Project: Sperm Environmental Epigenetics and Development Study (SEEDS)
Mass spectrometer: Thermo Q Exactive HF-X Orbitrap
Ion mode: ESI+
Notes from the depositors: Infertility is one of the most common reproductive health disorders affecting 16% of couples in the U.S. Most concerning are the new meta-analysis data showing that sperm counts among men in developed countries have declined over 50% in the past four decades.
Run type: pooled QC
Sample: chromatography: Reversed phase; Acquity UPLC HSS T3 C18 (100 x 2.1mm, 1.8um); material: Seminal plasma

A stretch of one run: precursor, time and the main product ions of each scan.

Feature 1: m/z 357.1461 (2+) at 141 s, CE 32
TOP (>60%): [70.0653	110.0714]
HIGH (25-60%): [88.0394	116.0706]
MID (5-25%): [70.0289	84.0810	185.0563	209.1402	352.1620	501.2388]

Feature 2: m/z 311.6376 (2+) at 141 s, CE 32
TOP (>60%): [187.1079]
HIGH (25-60%): [60.0447	106.0501	136.0765	137.0804	147.0757	216.0975]
MID (5-25%): [72.0809	129.1031	130.0503]

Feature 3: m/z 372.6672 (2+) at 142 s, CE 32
TOP (>60%): [70.0652	116.0708]
HIGH (25-60%): [87.0554	88.0393	501.2389]
MID (5-25%): [102.0545	112.0875	216.0981	355.6403	386.2111]

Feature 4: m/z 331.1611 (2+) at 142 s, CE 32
TOP (>60%): [72.0808	129.1023]
HIGH (25-60%): [70.0288	226.1187	240.1337	262.1395	373.1732]
MID (5-25%): [84.0809	239.1501	372.1895]

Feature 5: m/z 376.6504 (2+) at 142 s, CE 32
TOP (>60%): [376.6502]
MID (5-25%): [84.0443	252.0582	319.6249	328.1233	368.1407	386.2149	501.2405]
LOW (<5%): [70.0652	404.1908]

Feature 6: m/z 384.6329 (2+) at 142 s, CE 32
TOP (>60%): [254.1248	375.6286	384.6366]
HIGH (25-60%): [70.0653	336.1083	366.6226	376.1289]
MID (5-25%): [241.0618	269.0444	327.1007]

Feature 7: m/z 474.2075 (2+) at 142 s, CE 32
TOP (>60%): [110.0714	129.1021	133.0606	244.0927]
HIGH (25-60%): [70.0652	88.0395	227.0656	445.2397	704.3184]
MID (5-25%): [186.1235]

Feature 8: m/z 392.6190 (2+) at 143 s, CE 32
TOP (>60%): [70.0652	116.0701	254.1243	383.6170]
HIGH (25-60%): [70.0289	87.0558	88.0393	196.0621	308.0444	335.0901]

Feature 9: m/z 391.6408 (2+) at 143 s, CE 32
TOP (>60%): [382.6347	391.6399]
HIGH (25-60%): [70.0653	149.0232	254.1259	276.5966]
MID (5-25%): [129.1030	299.0689	334.1093	383.1335]

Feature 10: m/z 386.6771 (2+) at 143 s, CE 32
TOP (>60%): [129.1021	147.0765	337.1503]
HIGH (25-60%): [72.0808	84.0444	84.0808	130.0498	240.1340	262.1397	373.1711]

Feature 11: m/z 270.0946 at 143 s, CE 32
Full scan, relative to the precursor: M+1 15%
TOP (>60%): [270.0949]
MID (5-25%): [84.0439	180.0643]
LOW (<5%): [70.0652	100.9401	116.0703]

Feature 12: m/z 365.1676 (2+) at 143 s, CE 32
TOP (>60%): [70.0652	116.0707]
HIGH (25-60%): [70.0288	87.0552	185.0564	501.2421]
MID (5-25%): [88.0393	255.1082	386.2096	616.2720]

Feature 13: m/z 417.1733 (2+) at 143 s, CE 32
TOP (>60%): [110.0716	417.1703]
HIGH (25-60%): [84.0443	147.0762]
MID (5-25%): [72.0805	84.0811	129.1025	156.0757	213.0973	811.3684]

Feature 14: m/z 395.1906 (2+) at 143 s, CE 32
TOP (>60%): [129.1022]
HIGH (25-60%): [72.0808	84.0445	84.0808	240.1342	262.1399	337.1506	373.1725]
MID (5-25%): [102.0547	390.1997]

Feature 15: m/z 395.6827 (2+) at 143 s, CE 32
TOP (>60%): [129.1023]
HIGH (25-60%): [72.0808	84.0444	84.0809	240.1337	262.1402	337.1503	355.1617	373.1704]
MID (5-25%): [102.0551]

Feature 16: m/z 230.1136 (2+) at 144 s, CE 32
TOP (>60%): [110.0602	156.5871]
HIGH (25-60%): [82.0652	84.0445	128.0707	175.1192	286.1510]
MID (5-25%): [116.0708	165.5922	304.1616]

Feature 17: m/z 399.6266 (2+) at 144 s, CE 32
TOP (>60%): [399.6223]
HIGH (25-60%): [70.0653	116.0710	147.0764	152.0707	254.1238	293.5889	342.0930	342.6140	391.1169]

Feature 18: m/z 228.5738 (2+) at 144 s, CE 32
TOP (>60%): [183.9123	206.0631]
MID (5-25%): [84.0445	157.5549	169.5550	178.5595	197.5504	201.9227	206.5638	213.9225]

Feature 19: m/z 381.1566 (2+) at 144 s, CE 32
TOP (>60%): [70.0653]
HIGH (25-60%): [133.0609	163.0715	244.0933]
MID (5-25%): [60.0447	88.0395	110.0720	227.0677	260.1248	502.1933]

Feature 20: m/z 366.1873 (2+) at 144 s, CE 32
TOP (>60%): [70.0653	87.0554	116.0706]
HIGH (25-60%): [70.0288	88.0397	185.0561	501.2439]
MID (5-25%): [272.1344	386.2097	616.2675]

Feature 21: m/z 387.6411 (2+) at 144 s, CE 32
TOP (>60%): [110.0714]
HIGH (25-60%): [74.0601	84.0445	84.0809	129.1023]
MID (5-25%): [56.0498	72.0808	102.0551	166.0615	195.0872]

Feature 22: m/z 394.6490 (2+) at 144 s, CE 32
TOP (>60%): [129.1021]
HIGH (25-60%): [72.0807	84.0443	84.0808	240.1347	262.1422	337.1528	373.1718]
MID (5-25%): [101.0716	120.0812]

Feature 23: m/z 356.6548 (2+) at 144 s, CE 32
TOP (>60%): [70.0653]
HIGH (25-60%): [72.0808	88.0394	110.0716	116.0707]
MID (5-25%): [70.0291	84.0443	84.0805	185.0566	501.2362]

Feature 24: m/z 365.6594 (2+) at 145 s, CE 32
TOP (>60%): [70.0653	116.0708]
HIGH (25-60%): [87.0553	501.2409]
MID (5-25%): [70.0289	88.0393	185.0555	255.1089	386.2054	616.2604]

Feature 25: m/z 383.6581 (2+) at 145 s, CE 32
TOP (>60%): [383.6581]
MID (5-25%): [70.0652	72.0809	84.0444	110.0714	129.1028	335.1326	355.1596]
LOW (<5%): [386.2176	744.3250]

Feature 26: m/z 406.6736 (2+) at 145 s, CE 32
TOP (>60%): [397.6685	406.6737]
HIGH (25-60%): [84.0445	102.0551	129.1023	398.1701]
MID (5-25%): [72.0809	84.0807	240.1339	355.1615]

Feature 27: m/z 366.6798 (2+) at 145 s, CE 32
TOP (>60%): [70.0653	141.0659	159.0768]
HIGH (25-60%): [72.0810	87.0554	102.0550	116.0708	129.1019	187.0716	546.2877]

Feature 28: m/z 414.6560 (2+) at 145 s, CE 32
TOP (>60%): [405.6508	414.6561]
HIGH (25-60%): [84.0445	226.1028	283.6154	292.6216	339.1325	348.1372	350.1353	406.1511]

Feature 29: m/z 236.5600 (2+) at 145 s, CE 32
TOP (>60%): [102.0551	223.0635	298.0495]
HIGH (25-60%): [84.0446	214.0504]
MID (5-25%): [72.0810	207.0709	222.9770	243.0422	326.0462]

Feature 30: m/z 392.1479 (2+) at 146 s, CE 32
TOP (>60%): [70.0653	88.0395	133.0612	540.2017]
HIGH (25-60%): [227.0671	244.0928	254.1245	382.6354	383.1341]
MID (5-25%): [374.6270]

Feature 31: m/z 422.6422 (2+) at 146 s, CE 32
TOP (>60%): [404.6330	413.6370]
HIGH (25-60%): [70.0289	84.0445	84.0809	129.1028	347.1194	405.1273	414.1376	422.6411]

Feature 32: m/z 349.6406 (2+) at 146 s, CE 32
TOP (>60%): [110.0715]
HIGH (25-60%): [72.0811	84.0443	249.0975	292.6240]
MID (5-25%): [70.0649	84.0804	88.0392	226.1017	283.6144]

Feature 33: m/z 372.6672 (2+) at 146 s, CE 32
TOP (>60%): [70.0653	116.0707]
HIGH (25-60%): [87.0555	501.2460]
MID (5-25%): [88.0396	102.0554	216.0981	334.6370	355.6403	386.2129]

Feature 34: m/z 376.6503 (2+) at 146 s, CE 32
TOP (>60%): [110.0712]
HIGH (25-60%): [84.0443]
MID (5-25%): [84.0809	86.0966	102.0553	129.1029	143.1182	195.0869	376.6525	444.5345]

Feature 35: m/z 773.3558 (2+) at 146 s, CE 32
TOP (>60%): [773.3510]
HIGH (25-60%): [110.0714]
MID (5-25%): [187.1445	195.0878	352.1982	666.2888]
LOW (<5%): [129.1024	699.8309	764.3527	1194.5278]

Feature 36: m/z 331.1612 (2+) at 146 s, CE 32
TOP (>60%): [72.0809	129.1024]
HIGH (25-60%): [70.0288	226.1188	240.1345	373.1716]
MID (5-25%): [84.0808	145.0610	239.1507	262.1396]

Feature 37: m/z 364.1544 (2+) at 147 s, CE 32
TOP (>60%): [70.0653]
HIGH (25-60%): [88.0396	116.0708]
MID (5-25%): [70.0291	84.0445	87.0553	110.0718	129.1016	196.0597	354.6567]

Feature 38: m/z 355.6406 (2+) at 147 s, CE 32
TOP (>60%): [72.0809]
HIGH (25-60%): [70.0653]
MID (5-25%): [84.0445	110.0716	116.0707	129.1024	181.0606	226.1197	284.0875	337.1506]

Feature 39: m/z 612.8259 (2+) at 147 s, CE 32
TOP (>60%): [612.8327]
HIGH (25-60%): [112.0867	129.1022	498.1924	515.2252	584.2451	604.3057]
MID (5-25%): [110.0715	115.0868	541.2292]

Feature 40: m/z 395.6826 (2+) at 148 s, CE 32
TOP (>60%): [72.0809	129.1025]
HIGH (25-60%): [84.0446	84.0808	240.1346	262.1400	355.1613	373.1729]
MID (5-25%): [102.0548	337.1512]

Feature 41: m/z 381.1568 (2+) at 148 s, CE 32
TOP (>60%): [70.0653]
HIGH (25-60%): [133.0608]
MID (5-25%): [60.0448	88.0396	163.0721	242.1132	244.0920	260.1269	286.1277	502.1880]

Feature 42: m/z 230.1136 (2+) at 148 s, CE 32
TOP (>60%): [196.0604]
HIGH (25-60%): [86.0962	98.0963	110.0597	116.0707	171.0768	185.9090	195.0776	203.9159	213.0872]

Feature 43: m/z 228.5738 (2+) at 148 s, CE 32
TOP (>60%): [183.9123	206.0631]
HIGH (25-60%): [201.9229]
MID (5-25%): [142.0860	169.5549	197.5499	206.5636	210.9890	213.9229	230.9967]

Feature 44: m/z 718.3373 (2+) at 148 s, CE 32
TOP (>60%): [718.3400]
HIGH (25-60%): [110.0714	209.1396]
MID (5-25%): [164.1182	237.1348	709.3353	784.4066	1199.5435]
LOW (<5%): [532.3224	709.8258]

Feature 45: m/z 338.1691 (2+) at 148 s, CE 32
TOP (>60%): [72.0809	84.0445	129.1024	147.1130	258.1447	355.1605]
HIGH (25-60%): [84.0809	130.0862	257.1601	275.1721]

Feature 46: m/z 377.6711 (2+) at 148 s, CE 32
TOP (>60%): [129.1022]
HIGH (25-60%): [72.0809	84.0444	84.0807	110.0717	240.1340	337.1511	355.1606	373.1718	377.6720]

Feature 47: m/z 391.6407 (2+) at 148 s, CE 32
TOP (>60%): [88.0394	133.0610	391.6408	540.2026]
HIGH (25-60%): [70.0652	149.0236	254.1243	276.5960	374.6265	382.6345]

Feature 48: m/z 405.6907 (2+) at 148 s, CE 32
TOP (>60%): [110.0716	405.6948]
HIGH (25-60%): [84.0445	84.0810	129.1024	397.6722]
MID (5-25%): [350.1493	352.6536	370.1732	378.1383]

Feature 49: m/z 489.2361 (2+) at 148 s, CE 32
TOP (>60%): [489.2388]
HIGH (25-60%): [474.2310]
MID (5-25%): [72.0805	112.0868	129.1020	173.0928	175.1186	262.1400	474.7268]
LOW (<5%): [70.0649]

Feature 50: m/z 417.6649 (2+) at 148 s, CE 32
TOP (>60%): [147.0766]
HIGH (25-60%): [72.0809	130.0501]
MID (5-25%): [84.0446	173.0562	226.1190	244.1289	246.1449	272.1245]
LOW (<5%): [101.0711]

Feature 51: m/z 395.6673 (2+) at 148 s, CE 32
TOP (>60%): [72.0809	84.0442	129.1025]
HIGH (25-60%): [84.0811	147.0772	240.1377	262.1399	355.1631	356.1660	373.1765]

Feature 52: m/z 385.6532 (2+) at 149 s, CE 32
TOP (>60%): [84.0811	385.6504]
HIGH (25-60%): [110.0719	129.1034	376.6469]
MID (5-25%): [84.0445	141.0649	292.6228	368.1386	377.1448]

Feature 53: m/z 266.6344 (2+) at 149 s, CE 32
TOP (>60%): [84.0445	183.1128]
HIGH (25-60%): [70.0655	72.0812	102.0554	110.0720	156.0780	248.9874	258.1519	285.0128]

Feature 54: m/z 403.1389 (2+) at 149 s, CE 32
TOP (>60%): [403.1369]
HIGH (25-60%): [84.0447	376.6127]
MID (5-25%): [70.0653	84.0798	88.0400	110.0712	345.6228	367.6120	385.6048]

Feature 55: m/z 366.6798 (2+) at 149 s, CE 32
TOP (>60%): [141.0659	159.0765]
HIGH (25-60%): [72.0805	84.0444	102.0548	129.1024	187.0712	546.2854]
MID (5-25%): [124.0394	258.1460]

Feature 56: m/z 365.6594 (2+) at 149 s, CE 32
TOP (>60%): [70.0652	116.0706]
HIGH (25-60%): [87.0555	88.0397	501.2416]
MID (5-25%): [70.0289	138.0556	185.0522	255.1082	386.2107]

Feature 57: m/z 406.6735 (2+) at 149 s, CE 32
TOP (>60%): [84.0444	84.0807	86.0964	87.0548	110.0708	129.1023]
HIGH (25-60%): [70.0290	106.0499	397.6685	398.1963]

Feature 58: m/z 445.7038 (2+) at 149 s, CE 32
TOP (>60%): [136.0758	436.6989	437.1926]
HIGH (25-60%): [84.0445	84.0809	110.0714	129.1022	437.6922]
MID (5-25%): [195.0851	363.1716]

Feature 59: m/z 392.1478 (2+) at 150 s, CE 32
TOP (>60%): [70.0652	88.0394	133.0610	382.6371	540.2018]
HIGH (25-60%): [244.0915	254.1245	299.0668	383.1312	392.1437]

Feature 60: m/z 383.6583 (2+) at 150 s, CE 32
TOP (>60%): [383.6582]
MID (5-25%): [70.0653	72.0808	84.0445	110.0714	268.1284	335.1308	366.1301	386.2204	744.3203]

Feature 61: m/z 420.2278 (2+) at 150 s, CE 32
TOP (>60%): [420.2242]
HIGH (25-60%): [110.0713	351.6969]
MID (5-25%): [84.0445	102.0547	156.0770	295.1575	342.6906	352.1953	411.7146]

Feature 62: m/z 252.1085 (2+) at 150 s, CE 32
TOP (>60%): [110.0716	136.0761	221.1035	235.5873	249.0989]
HIGH (25-60%): [84.0444	176.0819	215.5898	244.0994	430.1718]

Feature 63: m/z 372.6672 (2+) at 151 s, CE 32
TOP (>60%): [70.0653	116.0706]
HIGH (25-60%): [87.0551	372.6656	501.2462]
MID (5-25%): [84.0445	88.0394	102.0546	216.0963	355.6403]

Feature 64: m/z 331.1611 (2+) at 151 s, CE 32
TOP (>60%): [72.0809	129.1024]
HIGH (25-60%): [70.0288	84.0808	226.1182	240.1347	262.1382	373.1707]
MID (5-25%): [173.0554	239.1515]

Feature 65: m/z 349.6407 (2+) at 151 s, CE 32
TOP (>60%): [110.0717]
HIGH (25-60%): [70.0653	84.0441	84.0810	127.6661	135.2407	200.5040	257.7542	421.1710]
MID (5-25%): [188.0955]

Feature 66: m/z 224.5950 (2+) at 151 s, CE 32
TOP (>60%): [227.0416]
HIGH (25-60%): [84.0444	156.0770	202.0862]
MID (5-25%): [110.0716	130.0501	151.5605	207.0326	208.0329	228.0213]

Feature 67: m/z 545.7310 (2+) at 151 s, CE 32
TOP (>60%): [545.7315]
HIGH (25-60%): [110.0714]
MID (5-25%): [84.0444	84.0809	129.1022	195.0877	244.0922	276.1542	472.2042	536.7250]

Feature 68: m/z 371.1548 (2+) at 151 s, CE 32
TOP (>60%): [129.1022	371.1513]
HIGH (25-60%): [84.0810	719.3170]
MID (5-25%): [84.0443	102.0547	110.0718	165.2389	209.0922	216.1343]

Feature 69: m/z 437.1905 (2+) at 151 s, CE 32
TOP (>60%): [136.0758	437.1909]
HIGH (25-60%): [84.0445	110.0716	129.1026]
MID (5-25%): [84.0808	102.0559	195.0849	276.1538	317.1510]

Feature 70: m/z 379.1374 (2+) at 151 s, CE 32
TOP (>60%): [110.0713	379.1358]
HIGH (25-60%): [370.1307]
MID (5-25%): [60.0445	72.0807	84.0442	84.0804	88.0392	129.1025	335.6220]

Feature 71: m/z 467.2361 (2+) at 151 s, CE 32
TOP (>60%): [110.0713	467.2416]
HIGH (25-60%): [156.0764]
MID (5-25%): [155.0948	172.6243	249.0988	296.2195	313.8180	434.9185	579.8782]

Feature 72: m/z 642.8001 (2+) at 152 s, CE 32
TOP (>60%): [642.8010]
MID (5-25%): [110.0716	215.1031	518.3052	535.7531	578.7508	633.7960	634.2897	770.3887]
LOW (<5%): [633.3338]

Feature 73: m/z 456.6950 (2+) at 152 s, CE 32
TOP (>60%): [447.6885	448.1858	456.6994]
HIGH (25-60%): [84.0447	110.0722	119.0592	122.9270	129.1031	343.9472	809.4625]

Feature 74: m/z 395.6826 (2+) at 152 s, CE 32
TOP (>60%): [129.1023]
HIGH (25-60%): [72.0809	84.0446	84.0810	240.1342	262.1403	337.1516	355.1624	373.1713]
MID (5-25%): [102.0552]

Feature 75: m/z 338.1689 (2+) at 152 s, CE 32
TOP (>60%): [72.0807	84.0444	129.1028	258.1455]
HIGH (25-60%): [84.0805	102.0544	110.0714	147.1125	275.1703	355.1655]

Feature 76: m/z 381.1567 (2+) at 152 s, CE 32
TOP (>60%): [110.0715]
MID (5-25%): [70.0653	72.0809	84.0811	88.0393	129.1023	209.1407	237.1348	352.1622	377.1734]

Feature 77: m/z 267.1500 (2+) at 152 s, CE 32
TOP (>60%): [129.1024]
HIGH (25-60%): [198.1238	226.1184	244.1294	357.2131	462.2556]
MID (5-25%): [84.0808	86.0964	106.0500	260.1976]

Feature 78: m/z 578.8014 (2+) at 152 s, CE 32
TOP (>60%): [578.8023]
HIGH (25-60%): [129.1023]
MID (5-25%): [84.0809	110.0714	147.0765	203.1028	231.0971	234.1087	240.1344	556.2849]

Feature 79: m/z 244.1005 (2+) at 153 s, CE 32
TOP (>60%): [70.0652	112.0869	136.0758	221.1053	235.5858	249.0988]
HIGH (25-60%): [110.0715	176.0813	261.0977	289.0941]

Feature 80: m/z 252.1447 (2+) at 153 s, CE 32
TOP (>60%): [110.0715	136.0756	221.1033	235.5875	249.0989]
HIGH (25-60%): [84.0444	286.1508	430.1705]
MID (5-25%): [176.0822	199.0954]

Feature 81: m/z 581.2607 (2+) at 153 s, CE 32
TOP (>60%): [105.0660	129.1023	216.0981	445.2405]
HIGH (25-60%): [181.0610	186.1239	581.2620	703.3401	946.4245]
MID (5-25%): [532.2732]

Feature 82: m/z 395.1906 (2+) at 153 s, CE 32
TOP (>60%): [129.1024]
HIGH (25-60%): [72.0809	84.0445	84.0810	120.0812	240.1346	262.1397	337.1514	355.1613	373.1717]

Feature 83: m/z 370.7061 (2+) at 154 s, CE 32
TOP (>60%): [110.0714	370.7060]
HIGH (25-60%): [86.0965	129.1023]
MID (5-25%): [84.0808	87.0552	155.0929	249.0983	266.1243	314.1647]

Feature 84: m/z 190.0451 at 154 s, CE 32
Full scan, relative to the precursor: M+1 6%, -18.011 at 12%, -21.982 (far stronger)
TOP (>60%): [190.0452]
HIGH (25-60%): [62.9819]
MID (5-25%): [130.0242	144.1020]
LOW (<5%): [88.0390	126.0550	143.9723	144.0650	172.0340	175.9631]

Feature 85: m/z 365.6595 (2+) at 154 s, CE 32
TOP (>60%): [70.0652	220.0639]
HIGH (25-60%): [87.0553	116.0705	117.0375	130.0498	138.0555	237.0899	501.2402]
MID (5-25%): [88.0394]

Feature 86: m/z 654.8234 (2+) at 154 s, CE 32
TOP (>60%): [654.8237]
HIGH (25-60%): [129.1024]
MID (5-25%): [101.0702	216.0999	559.2829	602.3000	645.8125]
LOW (<5%): [110.0710	602.7966	646.3163]

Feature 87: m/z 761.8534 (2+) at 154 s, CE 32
TOP (>60%): [761.8646]
HIGH (25-60%): [110.0713]
MID (5-25%): [164.1188	209.1396	237.1352	490.2537	517.2485	632.2717	649.3042	1286.5677]

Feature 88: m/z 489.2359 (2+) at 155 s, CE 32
TOP (>60%): [489.2384]
HIGH (25-60%): [394.6236]
MID (5-25%): [68.9504	110.0729	129.1026	137.2898	144.7045	262.1416	395.1306]

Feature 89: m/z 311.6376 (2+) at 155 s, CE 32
TOP (>60%): [110.0719	136.0753	187.1084]
HIGH (25-60%): [60.0447	84.0444	106.0498	130.0501	137.0787	147.0774	148.0802]

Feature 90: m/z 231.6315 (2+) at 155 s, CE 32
TOP (>60%): [171.0625	183.9132	218.0110]
HIGH (25-60%): [86.0960	129.1027	144.1024	173.0149	200.0018	213.9226	217.9539]

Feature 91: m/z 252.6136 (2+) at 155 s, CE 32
TOP (>60%): [84.0445	199.0954	286.1506]
HIGH (25-60%): [82.0653	108.0447	154.0486	175.1195	211.0961	225.0924]
MID (5-25%): [116.0705]

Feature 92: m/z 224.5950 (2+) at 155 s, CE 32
TOP (>60%): [227.0414]
MID (5-25%): [207.0325	208.0331	209.0318	210.0122	228.0225	229.0070]
LOW (<5%): [156.0768	211.0058	226.1469]

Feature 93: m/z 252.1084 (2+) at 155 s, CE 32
TOP (>60%): [84.0445	199.0953	286.1508]
HIGH (25-60%): [108.0444	154.0479	175.1192	211.0955	225.0927]
MID (5-25%): [82.0651	197.0974]

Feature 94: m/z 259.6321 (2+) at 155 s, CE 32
TOP (>60%): [187.1079	304.1612]
HIGH (25-60%): [72.0808	88.0395	127.0867]
MID (5-25%): [70.0653	152.0707	242.1136	286.1506	403.2303]

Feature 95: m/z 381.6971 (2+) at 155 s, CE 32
TOP (>60%): [110.0716	381.6960]
MID (5-25%): [70.0657	84.0808	88.0396	129.1027	155.0942	209.1413	325.1561	377.1703]

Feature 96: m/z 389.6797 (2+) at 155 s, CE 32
TOP (>60%): [389.6797]
HIGH (25-60%): [311.1247	333.1378	367.6666]
MID (5-25%): [86.0965	110.0712	245.0992	253.6111	302.6115	368.1685]

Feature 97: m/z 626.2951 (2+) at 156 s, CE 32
TOP (>60%): [604.3018]
HIGH (25-60%): [604.7991]
MID (5-25%): [110.0717	158.0925	431.2740	568.3297	595.7913	626.3008]
LOW (<5%): [101.0713	559.7796]

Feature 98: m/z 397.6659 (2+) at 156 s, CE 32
TOP (>60%): [86.0966	110.0717	375.6528	397.6679]
HIGH (25-60%): [84.0809	138.0667	157.1093	253.0854	261.5969	310.1037]

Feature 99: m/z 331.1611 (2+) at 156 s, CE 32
TOP (>60%): [84.0445	102.0551	183.1130]
HIGH (25-60%): [72.0809	130.0500	367.2087	397.1829	496.2518]
MID (5-25%): [70.0652	112.0871]

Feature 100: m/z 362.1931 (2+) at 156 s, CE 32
TOP (>60%): [110.0714]
HIGH (25-60%): [86.0965	296.6457	362.1945]
MID (5-25%): [84.0809	129.1025	155.0930	249.1041	266.1246	353.1868]

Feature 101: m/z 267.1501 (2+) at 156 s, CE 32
TOP (>60%): [129.1023	136.0618]
HIGH (25-60%): [226.1195	244.1295	357.2184	462.2513]
MID (5-25%): [84.0809	86.0967	106.0500	198.1245]

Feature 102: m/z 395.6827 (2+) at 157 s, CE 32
TOP (>60%): [72.0808	129.1023]
HIGH (25-60%): [84.0444	84.0809	240.1351	262.1395	337.1499	355.1617	373.1732]
MID (5-25%): [110.0713]

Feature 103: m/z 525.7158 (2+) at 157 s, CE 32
TOP (>60%): [110.0714	525.7171]
HIGH (25-60%): [209.1398]
MID (5-25%): [138.0666	164.1185	237.1346	253.0934	452.6810	814.2990]
LOW (<5%): [652.2704]

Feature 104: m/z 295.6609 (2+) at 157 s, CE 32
TOP (>60%): [106.0500	129.1023	277.1479]
HIGH (25-60%): [60.0447	84.0444	86.0966	226.1201	259.1388]
MID (5-25%): [231.1424	337.1509]

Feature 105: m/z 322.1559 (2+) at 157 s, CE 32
TOP (>60%): [84.0444	183.1129]
HIGH (25-60%): [72.0809	102.0550	130.0500	367.2087	397.1832	496.2512]
MID (5-25%): [70.0652	468.2563]

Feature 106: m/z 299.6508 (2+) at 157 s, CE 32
TOP (>60%): [84.0445	110.0715	130.0501	281.0512]
HIGH (25-60%): [102.0550	223.1557	251.1504	283.0374]
MID (5-25%): [147.0767	282.0520]

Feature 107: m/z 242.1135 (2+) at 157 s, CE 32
TOP (>60%): [152.0708	183.9126]
HIGH (25-60%): [70.0654	72.0808	84.0445	102.0552	112.0871	130.0500	286.1506	304.1622]

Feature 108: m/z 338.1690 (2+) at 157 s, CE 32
TOP (>60%): [72.0807	84.0444	129.1025	258.1444]
HIGH (25-60%): [84.0813	101.0711	147.1126	181.0622	275.1719	355.1587]

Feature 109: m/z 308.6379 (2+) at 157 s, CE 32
TOP (>60%): [70.0653]
HIGH (25-60%): [70.0289	116.0707	251.5984	387.1594]
MID (5-25%): [255.1086	272.1357	386.2026	501.2182	502.1933]

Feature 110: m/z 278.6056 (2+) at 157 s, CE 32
TOP (>60%): [214.0845]
HIGH (25-60%): [205.0791	223.0893	278.6046]
MID (5-25%): [149.0233	156.5710	165.5767	214.5855	260.1429	269.6003]

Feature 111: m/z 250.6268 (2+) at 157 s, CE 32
TOP (>60%): [187.1084	286.1508]
HIGH (25-60%): [70.0652	72.0810	84.0444	102.0550	112.0870	141.1028	152.0706	304.1619]

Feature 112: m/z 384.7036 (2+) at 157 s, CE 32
TOP (>60%): [110.0714	384.7034]
HIGH (25-60%): [130.0500	147.0766]
MID (5-25%): [84.0445	84.0809	86.0965	129.1024	155.0928	266.1248]

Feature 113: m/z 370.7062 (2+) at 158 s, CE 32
TOP (>60%): [110.0713	370.7044]
HIGH (25-60%): [86.0964	129.1019]
MID (5-25%): [84.0808	87.0554	155.0927	249.0977	266.1253	314.1642]

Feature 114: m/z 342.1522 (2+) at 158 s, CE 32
TOP (>60%): [342.1516	661.3146]
HIGH (25-60%): [183.1129	201.1235	532.2731	662.3191]
MID (5-25%): [70.0653	72.0810	112.0869	115.0871]

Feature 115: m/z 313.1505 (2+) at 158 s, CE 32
TOP (>60%): [183.1130]
HIGH (25-60%): [72.0809	84.0444	397.1828]
MID (5-25%): [70.0652	102.0552	112.0869	157.1086	367.2076	415.1946]

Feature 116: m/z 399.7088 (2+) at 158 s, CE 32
TOP (>60%): [110.0713	399.7086]
HIGH (25-60%): [129.1023	195.0856]
MID (5-25%): [84.0444	84.0808	130.0499	147.0765	216.1341	290.1601]

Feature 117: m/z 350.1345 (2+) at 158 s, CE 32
TOP (>60%): [221.0917	350.1339]
HIGH (25-60%): [84.0444	110.0714	203.5742	212.0863	276.6091	285.6115	332.1219	341.1295]

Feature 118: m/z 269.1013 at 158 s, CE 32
TOP (>60%): [136.0615	137.0645]
MID (5-25%): [182.0812]
LOW (<5%): [60.0444	165.0546	223.1077]
